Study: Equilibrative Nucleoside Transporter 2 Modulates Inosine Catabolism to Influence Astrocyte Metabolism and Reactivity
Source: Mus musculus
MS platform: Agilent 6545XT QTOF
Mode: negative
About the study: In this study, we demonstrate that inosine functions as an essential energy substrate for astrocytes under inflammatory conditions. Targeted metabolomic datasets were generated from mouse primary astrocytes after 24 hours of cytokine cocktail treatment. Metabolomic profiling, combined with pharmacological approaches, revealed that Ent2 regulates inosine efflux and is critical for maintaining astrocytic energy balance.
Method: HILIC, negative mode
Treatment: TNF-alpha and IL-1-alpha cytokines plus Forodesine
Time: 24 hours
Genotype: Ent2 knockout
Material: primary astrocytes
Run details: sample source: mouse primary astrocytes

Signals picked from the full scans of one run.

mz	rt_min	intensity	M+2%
69.0	1.12	5.6e3	-
215.9	1.21	3.3e3	-
217.9	1.21	1.9e3	-
220.9	1.22	2.2e4	-
222.9	1.22	1.2e4	-
198.9	1.22	1.6e3	-
224.9	1.22	1.5e3	-
200.9	1.22	9.2e2	-
456.8	1.22	4.8e2	-
238.9	1.23	2.3e3	-
201.0	1.23	5.1e2	-
240.9	1.23	4.5e2	-
98.9	1.23	3.4e6	-
100.9	1.23	1.0e6	-
83.0	1.23	2.3e5	-
85.0	1.23	5.7e4	-
67.0	1.23	1.1e4	-
236.9	1.23	3.8e3	-
113.0	1.23	5.5e2	-
114.0	1.25	5.0e3	-
69.0	1.25	3.5e3	-
249.0	1.25	2.3e3	-
59.0	1.25	1.1e3	-
77.0	1.26	2.9e3	-
255.2	1.26	2.5e3	-
283.3	1.26	6.6e2	-
62.0	1.27	1.8e4	-
183.9	1.27	2.1e3	-
147.0	1.27	8.3e2	-
229.0	1.28	4.2e3	-
199.2	1.28	2.9e3	-
344.0	1.28	2.4e3	-
75.0	1.28	2.2e4	-
500.3	1.28	1.8e3	-
146.0	1.28	9.6e2	-
77.0	1.28	9.1e2	-
134.0	1.29	1.0e3	-
316.9	1.30	2.8e3	-
318.9	1.30	2.0e3	-
238.9	1.33	4.4e2	-
171.1	1.38	4.7e2	-
80.9	1.45	1.2e3	-
229.0	1.45	4.3e2	-
239.0	1.46	7.0e3	-
78.9	1.46	1.0e3	-
130.0	1.50	1.8e3	-
344.0	1.50	7.9e2	-
239.0	1.51	1.4e4	7
71.0	1.52	3.8e2	-
124.0	1.52	2.5e3	-
208.0	1.52	4.4e2	-
80.0	1.53	8.2e2	-
148.0	1.54	4.3e2	-
59.0	1.68	8.8e2	-
141.0	1.71	1.4e3	-
134.0	1.72	1.3e3	-
217.0	1.72	3.8e2	-
121.0	1.81	1.1e3	-
135.0	1.82	1.2e3	-
119.0	1.82	6.7e2	-
77.0	1.82	5.1e2	-
129.1	1.85	4.2e2	-
198.0	1.87	5.9e3	-
92.9	1.87	2.3e3	-
94.9	1.87	1.3e3	-
233.0	1.87	7.9e2	-
237.0	1.87	7.2e2	-
103.0	1.87	5.8e2	-
258.9	1.88	3.3e3	-
200.0	1.88	2.8e3	-
166.0	1.88	1.8e3	-
181.0	1.88	8.4e2	-
146.0	1.88	7.6e2	-
257.9	1.88	6.9e2	-
234.0	1.88	6.1e2	-
136.9	1.88	5.4e2	-
145.0	1.88	5.1e2	-
199.0	1.89	7.5e2	-
70.9	1.89	3.8e2	-
97.0	1.90	1.9e3	-
199.0	1.90	1.5e3	-
53.0	2.01	4.0e2	-
199.0	2.07	9.4e2	-
146.0	2.09	1.4e3	-
99.9	2.09	4.6e2	-
100.0	2.10	8.7e2	-
97.0	2.10	4.0e2	-
258.9	2.11	4.0e3	9
257.9	2.11	8.2e2	-
203.0	2.11	4.4e2	-
69.0	2.11	4.4e2	-
100.9	2.12	5.8e4	-
83.0	2.12	1.6e4	26
92.9	2.12	2.1e3	-
146.0	2.12	1.3e3	-
232.9	2.12	5.3e2	-
98.9	2.12	2.3e5	-
94.9	2.12	1.1e3	-
67.0	2.12	8.4e2	-
134.9	2.13	7.3e2	-
